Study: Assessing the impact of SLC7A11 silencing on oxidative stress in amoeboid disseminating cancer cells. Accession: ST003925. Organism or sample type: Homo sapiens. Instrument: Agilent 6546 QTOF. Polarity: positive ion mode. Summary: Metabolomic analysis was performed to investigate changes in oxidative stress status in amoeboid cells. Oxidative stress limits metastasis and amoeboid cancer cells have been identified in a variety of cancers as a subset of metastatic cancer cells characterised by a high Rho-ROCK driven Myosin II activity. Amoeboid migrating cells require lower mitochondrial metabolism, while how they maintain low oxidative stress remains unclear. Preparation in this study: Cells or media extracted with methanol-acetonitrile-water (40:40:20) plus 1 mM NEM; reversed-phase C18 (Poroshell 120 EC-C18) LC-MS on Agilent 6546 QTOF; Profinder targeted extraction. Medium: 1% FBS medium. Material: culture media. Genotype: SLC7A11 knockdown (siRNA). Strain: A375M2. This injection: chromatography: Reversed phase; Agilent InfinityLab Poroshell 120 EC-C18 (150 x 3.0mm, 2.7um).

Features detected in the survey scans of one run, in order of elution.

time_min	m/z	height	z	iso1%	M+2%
7.22	396.895	1.4e4	-	-	-
7.22	465.032	1.3e4	-	-	-
7.22	747.087	1.3e4	-	-	-
7.22	283.066	1.2e4	-	-	-
7.22	309.153	1.2e4	-	-	-
7.22	815.230	1.2e4	-	-	-
7.22	741.071	1.1e4	-	-	-
7.22	799.259	1.0e4	1	50	-
7.22	821.246	9.9e3	-	-	-
7.22	433.166	8.2e3	-	-	-
7.22	440.859	8.1e3	-	-	-
7.22	502.984	7.8e3	-	-	-
7.22	769.070	7.1e3	-	-	-
7.22	917.035	6.7e3	-	-	-
7.22	436.975	6.5e3	-	-	-
7.22	467.158	6.3e3	-	-	-
7.22	700.928	6.2e3	-	-	-
7.22	1013.169	6.2e3	-	-	-
7.22	111.091	5.7e3	-	-	-
7.22	399.017	5.6e3	-	-	-
7.24	101.078	2.7e4	-	-	-
7.24	175.085	2.2e4	-	-	-
7.24	171.120	1.9e4	-	-	-
7.24	127.061	1.7e4	-	-	-
7.24	443.043	1.7e4	1	29	-
7.24	158.127	1.2e4	-	-	-
7.24	258.143	1.1e4	-	-	-
7.24	374.911	9.3e3	-	-	-
7.24	352.145	8.7e3	-	-	-
7.24	294.141	7.5e3	-	-	-
7.24	307.062	7.4e3	-	-	-
7.24	753.099	5.8e3	-	-	-
7.26	221.090	1.8e4	-	-	-
7.26	157.075	1.4e4	-	-	-
7.26	731.119	9.2e3	-	-	-
7.26	229.116	6.1e3	-	-	-
7.27	193.095	3.7e4	-	-	-
7.27	201.077	1.5e4	-	-	-
7.27	125.070	1.3e4	-	-	-
7.27	190.069	1.3e4	-	-	-
7.27	258.115	1.1e4	-	-	-
7.27	249.069	9.2e3	-	-	-
7.27	297.152	7.5e3	-	-	-
7.29	320.071	3.6e4	-	-	-
7.29	122.026	3.5e4	-	-	-
7.29	579.985	3.0e4	-	-	-
7.29	231.132	2.7e4	-	-	-
7.29	126.000	2.3e4	-	-	-
7.29	151.982	2.1e4	-	-	-
7.29	487.015	2.1e4	1	19	-
7.29	168.062	2.0e4	-	-	-
7.29	262.163	2.0e4	-	-	-
7.29	247.083	1.8e4	-	-	-
7.29	317.069	1.3e4	-	-	-
7.29	311.053	1.2e4	-	-	-
7.29	144.064	1.1e4	-	-	-
7.29	100.021	1.1e4	-	-	-
7.29	122.059	1.0e4	-	-	-
7.29	755.948	9.3e3	-	-	-
7.29	583.151	9.0e3	-	-	-
7.29	237.119	8.3e3	-	-	-
7.29	124.074	8.2e3	-	-	-
7.29	676.120	7.6e3	-	-	-
7.29	176.089	7.5e3	-	-	-
7.29	551.163	7.4e3	-	-	-
7.29	168.083	6.5e3	-	-	-
7.29	471.038	6.3e3	-	-	-
7.29	229.106	5.6e3	-	-	-
7.31	142.085	3.6e4	1	19	-
7.31	153.101	2.8e4	1	10	-
7.31	279.067	1.6e4	-	-	-
7.31	153.039	8.5e3	-	-	-
7.31	167.116	8.0e3	-	-	-
7.31	166.071	7.4e3	-	-	-
7.31	155.117	6.9e3	-	-	-
7.31	146.059	5.8e3	-	-	-
7.32	504.210	1.8e4	1	26	-
7.32	186.074	1.4e4	-	-	-
7.32	108.043	9.8e3	-	-	-
7.32	292.124	9.6e3	-	-	-
7.32	273.142	9.3e3	-	-	-
7.32	378.174	7.2e3	-	-	-
7.34	295.124	4.0e4	-	-	-
7.34	434.210	1.1e4	-	-	-
7.34	132.064	7.7e3	-	-	-
7.34	320.125	6.4e3	-	-	-
7.36	439.110	3.2e4	-	-	-
7.36	239.032	3.0e4	-	-	-
7.36	259.073	2.3e4	-	-	-
7.36	634.982	2.2e4	-	-	-
7.36	245.146	2.2e4	-	-	-
7.36	213.067	1.9e4	1	13	-
7.36	741.070	9.7e3	-	-	-
7.36	285.037	9.5e3	-	-	-
7.36	507.194	8.4e3	-	-	-
7.36	311.118	8.1e3	-	-	-
7.36	101.070	7.8e3	-	-	-
7.36	454.178	7.3e3	-	-	-
7.36	672.930	7.3e3	-	-	-
7.37	155.080	4.1e4	-	-	-
